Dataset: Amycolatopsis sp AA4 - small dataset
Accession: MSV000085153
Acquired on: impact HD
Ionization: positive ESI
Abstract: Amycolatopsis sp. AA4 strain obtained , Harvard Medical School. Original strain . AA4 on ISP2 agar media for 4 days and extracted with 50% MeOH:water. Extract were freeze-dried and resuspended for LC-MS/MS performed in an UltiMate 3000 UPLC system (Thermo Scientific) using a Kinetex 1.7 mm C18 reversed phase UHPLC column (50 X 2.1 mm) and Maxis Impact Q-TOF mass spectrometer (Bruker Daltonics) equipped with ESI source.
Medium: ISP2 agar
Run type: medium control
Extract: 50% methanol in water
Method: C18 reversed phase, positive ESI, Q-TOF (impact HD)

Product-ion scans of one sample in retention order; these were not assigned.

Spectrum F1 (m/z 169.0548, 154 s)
```text
169.055 100
143.045 1
142.041 7
141.031 1
140.024 1
116.029 1
115.028 20
```

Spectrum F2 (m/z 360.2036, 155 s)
```text
247.113 20
243.120 43
231.107 18
229.101 12
226.103 7
225.106 7
215.122 9
201.105 73
197.110 42
188.050 7
183.093 9
175.098 10
173.109 7
156.082 8
156.054 8
155.096 10
147.090 9
143.094 20
141.077 7
136.051 15
132.077 58
130.061 7
130.025 7
129.077 65
120.054 38
116.044 14
115.060 7
112.058 12
110.044 52
102.027 33
87.069 7
86.066 100
84.051 46
84.014 20
72.049 31
70.034 17
```

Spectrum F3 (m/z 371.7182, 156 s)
```text
331.188 5
260.183 17
258.133 5
245.097 9
244.150 18
242.170 5
240.120 5
226.137 8
225.110 5
197.108 7
195.090 6
186.104 10
185.071 6
183.128 5
183.094 7
171.090 6
157.075 7
156.055 6
147.090 10
143.094 19
136.051 14
132.077 5
130.080 6
130.063 9
130.028 5
129.077 100
120.054 16
115.059 5
110.044 25
102.027 5
101.079 6
86.067 34
84.051 27
84.014 11
72.049 5
70.033 13
```

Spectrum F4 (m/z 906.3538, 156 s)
```text
906.351 100
904.445 20
903.455 30
902.459 15
891.374 6
890.363 6
889.344 8
888.348 9
886.408 7
789.372 6
741.273 19
723.277 6
641.215 6
640.219 31
515.236 6
485.262 7
404.190 21
386.178 14
378.138 7
377.135 27
374.113 10
342.114 6
263.121 11
245.100 9
245.063 6
240.111 8
239.099 13
229.138 13
197.109 7
163.038 8
159.047 7
145.026 8
129.078 26
127.014 7
110.044 30
84.998 6
```

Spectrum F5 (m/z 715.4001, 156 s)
```text
715.396 100
713.382 33
511.323 47
490.225 24
489.227 45
483.326 33
455.254 15
418.187 32
412.249 31
398.232 66
384.251 21
370.241 19
360.130 20
342.168 17
304.139 24
299.159 54
285.143 82
271.162 19
271.126 17
257.147 70
245.099 22
229.138 15
227.160 56
214.102 24
205.062 42
201.106 16
199.163 64
187.088 21
186.104 16
186.069 17
148.038 18
136.051 16
129.077 64
110.044 16
86.067 29
70.034 15
```

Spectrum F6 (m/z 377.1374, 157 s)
```text
377.137 23
359.127 6
245.087 3
244.111 6
244.076 15
243.072 100
216.060 13
200.061 8
198.048 8
175.099 4
175.065 3
173.072 4
172.067 23
159.067 4
156.055 5
147.054 5
141.079 4
136.052 9
130.079 5
130.062 4
130.026 3
129.077 33
127.062 3
120.055 20
115.059 4
112.058 5
110.045 15
102.029 3
86.067 19
84.050 20
84.015 4
72.049 5
70.033 9
```

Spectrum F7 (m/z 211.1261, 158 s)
```text
211.126 53
194.097 5
184.132 3
183.129 41
167.132 3
155.132 20
155.056 8
154.051 100
153.044 13
139.107 4
138.104 53
137.046 6
127.062 6
126.053 3
114.065 12
98.032 31
86.067 23
70.033 28
```

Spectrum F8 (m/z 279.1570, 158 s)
```text
229.137 4
175.100 4
136.051 6
130.064 5
130.039 3
129.077 17
121.059 8
120.054 100
112.060 5
110.044 14
103.026 11
91.025 3
86.067 8
85.052 3
84.050 18
84.014 3
70.033 8
```

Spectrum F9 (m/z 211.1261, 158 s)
```text
211.126 38
194.099 4
183.129 33
155.132 20
155.055 8
154.051 100
153.043 15
139.107 4
138.104 50
137.047 5
127.062 5
126.053 4
114.065 10
112.000 4
98.032 39
86.067 26
70.033 34
```

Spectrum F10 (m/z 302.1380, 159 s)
```text
285.110 5
283.095 3
170.039 20
160.072 9
159.070 100
144.057 9
142.041 7
133.060 4
132.056 37
130.040 13
129.078 3
125.045 4
120.055 4
116.044 7
114.028 7
84.050 4
70.033 5
```

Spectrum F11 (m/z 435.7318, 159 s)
```text
434.200 21
401.205 25
384.183 16
341.220 26
287.123 14
286.127 13
263.125 48
253.151 39
245.098 82
241.115 21
240.118 26
229.137 16
229.102 15
226.103 13
225.154 13
213.107 19
201.105 41
185.108 23
183.093 16
173.034 21
166.068 14
157.112 26
157.082 19
156.053 15
145.037 17
143.094 12
136.052 25
129.077 82
127.025 24
120.054 37
115.059 18
112.060 25
110.044 36
86.066 100
84.051 30
70.033 36
```

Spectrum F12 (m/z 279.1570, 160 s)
```text
166.064 15
129.077 9
121.058 4
120.055 57
110.044 6
103.027 4
87.070 5
86.067 100
84.050 8
70.033 3
69.038 7
```

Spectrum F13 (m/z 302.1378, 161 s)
```text
284.099 10
283.096 24
265.085 6
247.073 6
239.065 15
235.070 9
226.100 6
222.062 6
211.069 26
188.053 8
185.051 12
170.038 13
169.056 5
167.039 18
160.071 9
159.070 100
156.055 7
147.087 5
144.056 10
143.095 74
142.042 9
139.061 6
136.053 6
132.056 38
130.040 17
129.077 30
125.046 7
120.055 34
116.043 11
115.029 5
114.029 7
112.058 6
110.044 22
86.067 48
84.050 31
70.033 21
```

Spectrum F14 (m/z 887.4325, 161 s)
```text
887.432 73
885.422 6
884.453 9
871.407 4
870.406 3
869.411 3
755.370 4
692.311 4
627.312 5
531.260 9
530.261 28
503.261 4
502.262 11
460.226 5
459.218 15
430.211 4
429.202 18
413.210 6
412.177 4
383.183 6
359.167 20
358.163 100
344.184 4
341.135 14
334.128 5
284.113 4
263.130 6
261.103 5
229.140 6
227.104 5
226.102 28
198.106 4
197.110 12
169.112 10
129.077 6
86.067 4
```

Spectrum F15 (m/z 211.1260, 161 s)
```text
211.126 63
194.101 7
185.051 42
183.129 22
169.062 4
167.039 100
166.103 13
165.117 4
156.117 3
155.132 6
155.056 8
154.051 43
153.044 6
140.025 34
138.104 53
127.062 6
120.056 3
114.065 33
110.042 9
109.046 3
98.031 18
96.054 4
86.067 9
84.931 4
84.050 16
72.013 9
71.038 3
70.033 45
```

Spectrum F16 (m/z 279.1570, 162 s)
```text
186.071 4
166.065 12
129.077 4
121.059 8
120.055 100
110.044 5
103.026 8
86.066 38
84.051 7
84.015 15
```

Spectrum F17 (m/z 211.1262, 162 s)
```text
211.126 20
185.051 37
183.125 7
168.047 5
167.039 100
166.102 7
155.134 4
154.052 22
140.025 24
138.104 16
127.063 5
114.065 18
112.059 3
110.043 9
98.031 4
86.067 6
84.049 6
72.012 4
70.033 21
```

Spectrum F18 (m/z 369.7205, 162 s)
```text
355.262 7
288.108 14
287.123 24
271.170 6
270.171 13
270.094 10
242.173 13
240.121 7
231.108 7
230.098 16
226.140 17
226.105 6
224.160 7
213.073 7
212.117 8
212.085 13
211.127 11
201.104 23
197.110 11
188.052 8
183.129 34
175.098 10
169.113 10
167.061 6
166.070 8
156.054 14
147.089 9
141.079 8
136.052 27
129.077 100
120.055 18
116.044 7
110.044 26
86.067 32
84.051 28
70.033 39
```

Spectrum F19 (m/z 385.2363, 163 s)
```text
324.123 8
230.139 13
229.138 100
227.085 5
226.104 5
216.124 7
215.121 55
205.080 5
197.109 6
195.068 5
186.106 6
183.129 15
177.080 6
175.097 5
169.112 7
157.077 6
156.055 6
155.060 5
152.049 5
143.095 19
141.080 6
136.052 14
130.026 6
129.077 76
128.082 16
127.061 5
126.066 4
120.055 21
116.045 8
112.059 6
110.044 27
86.066 27
84.051 24
84.015 9
72.049 10
70.033 51
```

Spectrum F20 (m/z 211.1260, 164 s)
```text
211.126 100
209.110 4
194.099 9
184.131 3
183.129 30
167.134 6
167.039 7
166.101 7
155.132 12
155.053 2
154.051 38
153.044 4
139.107 5
138.103 65
137.045 2
136.026 2
127.061 9
125.047 2
115.067 3
114.064 32
110.040 3
98.031 37
86.067 7
84.051 2
82.035 2
72.012 12
70.033 35
```

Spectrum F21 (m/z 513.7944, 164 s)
```text
512.270 19
512.207 26
511.273 15
272.150 16
269.147 13
263.125 13
254.134 31
243.121 15
230.137 15
230.097 14
229.138 43
229.102 19
226.101 15
215.121 32
213.142 13
213.109 13
211.127 42
203.084 14
201.106 39
197.110 16
187.086 16
185.144 20
183.129 14
173.108 25
171.092 25
156.054 17
143.094 18
136.052 18
129.077 100
120.055 21
116.045 41
110.044 28
102.026 16
86.066 64
84.050 24
70.033 18
```

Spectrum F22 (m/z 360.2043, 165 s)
```text
247.113 28
229.101 17
212.074 19
211.093 4
202.108 4
201.105 69
188.052 9
187.089 12
183.093 22
169.113 5
166.066 21
159.070 5
156.080 8
155.094 4
146.037 5
141.078 23
136.052 5
132.077 28
129.078 18
120.054 11
116.044 7
112.061 3
110.044 12
88.008 3
87.070 6
86.066 100
84.050 10
84.014 3
70.033 6
69.037 5
```

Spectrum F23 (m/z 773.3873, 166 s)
```text
773.387 88
771.404 30
770.388 16
756.384 9
531.264 19
530.258 58
503.264 9
502.262 29
460.227 16
459.218 58
383.184 19
344.186 18
334.130 9
315.155 16
284.112 15
263.089 13
245.112 18
244.114 100
229.137 20
229.103 10
227.089 9
215.122 10
213.105 13
201.102 11
199.089 9
198.113 11
197.109 35
169.112 35
169.075 15
147.053 12
136.052 12
129.077 33
120.056 11
86.068 11
84.051 9
70.032 20
```

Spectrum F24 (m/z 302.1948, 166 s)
```text
283.094 6
239.066 4
211.070 7
189.103 4
188.050 5
185.053 4
167.060 4
159.069 7
156.054 5
144.098 6
143.094 100
136.052 4
132.077 9
129.077 24
120.055 12
110.044 12
87.069 4
86.067 92
84.051 18
72.049 4
70.034 6
```

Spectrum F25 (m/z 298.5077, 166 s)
```text
296.186 14
283.096 19
282.117 8
245.156 9
244.149 51
241.115 9
239.067 9
226.138 29
211.068 8
208.115 10
201.106 62
197.108 8
197.084 7
188.050 11
175.097 9
169.112 50
167.063 10
157.083 8
156.080 38
156.056 9
147.090 30
143.095 52
141.081 15
137.082 8
137.049 9
136.051 16
132.077 11
130.061 16
129.077 100
125.046 10
120.054 35
116.043 8
110.045 29
86.067 69
84.051 45
70.033 34
```

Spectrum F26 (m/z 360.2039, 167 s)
```text
247.114 18
229.102 14
212.075 13
202.109 5
201.105 55
187.089 10
184.079 4
183.093 19
166.066 15
156.080 8
155.096 3
141.079 13
138.066 3
132.077 22
129.078 13
120.055 9
116.044 3
110.045 8
109.996 3
88.009 5
87.071 6
86.067 100
84.050 8
70.033 5
69.037 4
```

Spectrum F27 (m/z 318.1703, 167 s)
```text
205.079 10
197.085 3
189.054 10
188.051 100
170.040 6
167.069 3
159.071 12
157.111 5
156.055 4
147.040 4
146.037 40
144.058 18
142.042 3
141.080 4
136.053 4
132.055 4
130.060 4
130.041 5
129.078 18
120.054 15
118.039 4
115.062 3
112.085 3
110.044 21
86.067 52
84.050 12
```

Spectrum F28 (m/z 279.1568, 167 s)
```text
235.066 6
166.065 11
129.078 12
121.059 7
120.055 100
112.059 3
110.044 6
103.026 9
86.066 47
84.051 12
```

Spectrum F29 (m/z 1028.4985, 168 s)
```text
1028.496 100
1026.477 4
1026.425 2
1025.526 5
1025.458 4
1024.502 4
1011.489 2
1010.484 3
916.423 2
898.406 2
897.403 7
770.345 2
769.361 4
768.355 8
750.353 3
704.360 2
639.315 4
621.299 3
575.301 7
557.299 2
519.281 2
518.280 4
512.206 2
511.215 3
454.190 3
444.203 4
326.160 2
325.140 2
244.075 3
229.139 3
187.053 2
186.103 9
159.045 5
145.027 2
129.078 8
127.015 3
```

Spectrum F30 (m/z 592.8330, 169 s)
```text
591.323 16
591.284 16
428.241 17
410.234 49
400.246 23
393.215 18
382.237 29
379.706 22
379.206 38
329.170 31
329.137 15
315.157 23
311.160 60
297.143 15
264.128 19
263.125 100
245.112 21
231.081 18
229.136 19
228.119 27
217.116 17
215.123 19
215.085 16
213.108 15
203.085 15
201.104 15
171.092 54
169.113 21
143.095 73
136.052 27
129.077 54
120.055 17
110.044 15
86.066 36
84.050 18
70.033 19
```

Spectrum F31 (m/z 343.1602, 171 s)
```text
341.146 7
334.153 9
291.131 19
290.132 11
277.128 16
273.102 9
230.140 9
229.138 34
215.120 8
201.104 9
199.162 17
197.112 7
195.070 32
187.123 12
185.145 30
183.128 15
183.101 7
178.041 14
167.072 26
159.055 43
150.041 9
141.042 14
136.051 10
132.078 7
130.062 9
129.077 40
128.082 7
120.055 36
114.029 8
112.060 10
110.044 48
99.027 11
86.067 100
84.051 26
72.049 9
70.033 38
```

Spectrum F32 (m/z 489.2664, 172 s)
```text
489.263 5
327.199 11
326.197 66
262.110 6
261.109 28
244.113 4
234.115 9
233.112 49
230.141 18
229.138 99
201.104 7
199.092 4
195.096 5
175.097 5
171.094 4
167.061 5
166.066 5
162.070 8
159.069 9
156.053 6
155.060 4
143.094 4
137.054 10
136.051 100
130.062 4
129.077 39
128.082 6
126.031 9
120.055 16
116.044 5
110.044 15
98.032 7
86.066 20
84.051 17
72.049 5
70.033 36
```

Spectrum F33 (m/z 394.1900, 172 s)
```text
281.099 25
246.060 14
235.092 23
229.140 11
229.105 16
227.091 10
226.140 9
221.078 14
207.095 9
201.105 32
200.052 21
195.061 9
183.128 14
183.093 23
175.066 16
166.065 56
156.053 20
155.061 10
147.090 9
144.059 14
143.093 12
136.051 25
130.062 9
130.024 9
129.078 81
128.082 10
120.055 89
116.043 18
114.064 11
112.059 10
110.044 55
86.067 100
84.050 45
84.015 11
72.048 9
70.033 31
```

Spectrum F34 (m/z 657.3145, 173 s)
```text
657.320 26
655.337 14
654.312 11
649.295 12
648.281 45
647.280 100
640.357 26
639.358 82
630.252 12
555.270 16
554.266 65
440.220 17
428.191 13
410.177 16
364.137 28
346.126 23
341.152 26
334.168 13
328.114 11
307.113 16
284.127 36
272.122 41
256.130 30
229.136 14
220.076 74
214.065 15
203.048 25
202.064 18
183.129 14
136.051 15
133.036 56
130.039 16
129.078 34
110.043 13
86.066 24
70.034 15
```

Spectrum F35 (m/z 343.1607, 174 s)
```text
343.159 9
341.140 8
334.154 6
251.116 7
245.170 8
231.154 10
226.105 6
213.142 14
195.068 21
188.050 8
186.147 7
186.106 6
185.146 47
183.129 17
183.094 12
167.072 14
166.064 8
159.054 23
156.056 7
141.043 14
136.052 43
132.075 11
130.079 8
130.043 8
129.077 56
128.082 11
120.054 36
114.029 7
112.060 10
110.044 44
108.052 7
87.070 7
86.067 100
84.050 14
72.049 8
70.033 26
```

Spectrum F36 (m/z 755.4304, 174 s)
```text
755.428 21
753.438 17
753.386 19
753.347 11
752.427 21
752.359 13
710.354 11
622.029 13
552.338 17
545.281 9
544.280 21
543.274 100
526.249 9
469.248 11
468.239 29
440.248 9
439.251 16
341.177 11
340.177 49
317.171 19
313.139 8
300.142 9
263.125 9
245.096 11
244.113 12
242.133 10
229.138 27
227.086 62
215.122 13
213.106 8
204.080 15
199.089 14
129.078 29
120.054 9
110.045 9
86.066 12
```

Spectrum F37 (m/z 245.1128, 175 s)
```text
245.113 8
217.116 6
172.091 15
160.054 5
159.069 4
155.055 5
154.051 97
153.043 11
137.047 3
131.023 3
126.053 4
125.045 3
121.059 6
120.055 100
103.027 10
98.031 24
86.066 4
70.033 17
```

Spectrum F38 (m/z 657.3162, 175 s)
```text
655.322 35
654.328 34
648.280 52
647.280 100
640.364 38
639.357 87
630.261 19
555.271 21
554.269 82
428.188 18
382.694 18
364.139 20
346.124 21
341.150 28
284.127 40
272.122 50
256.130 32
245.098 31
229.139 72
220.076 76
215.122 34
214.064 19
213.108 28
211.127 19
203.083 19
203.049 33
202.065 18
183.129 23
159.070 24
136.051 25
133.036 60
130.040 18
129.077 61
110.046 21
86.066 42
70.031 23
```

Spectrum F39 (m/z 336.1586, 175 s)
```text
336.158 4
205.107 5
204.106 51
166.063 4
161.084 3
149.041 5
148.039 48
143.094 21
137.040 5
136.038 100
129.077 10
120.055 20
110.044 6
86.066 10
84.050 7
70.033 3
```

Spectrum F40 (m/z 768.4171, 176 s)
```text
766.425 11
766.375 13
765.402 8
765.345 7
526.282 6
525.330 13
524.302 13
435.182 12
414.198 14
413.197 42
412.253 6
411.221 9
407.220 8
356.212 6
316.140 7
310.165 7
282.167 6
279.126 6
270.102 7
263.124 10
246.102 9
245.098 100
243.118 30
230.095 6
229.138 18
215.122 18
213.108 10
211.127 7
187.085 6
183.130 6
169.079 7
136.051 7
129.077 26
120.054 8
110.043 7
86.068 11
```
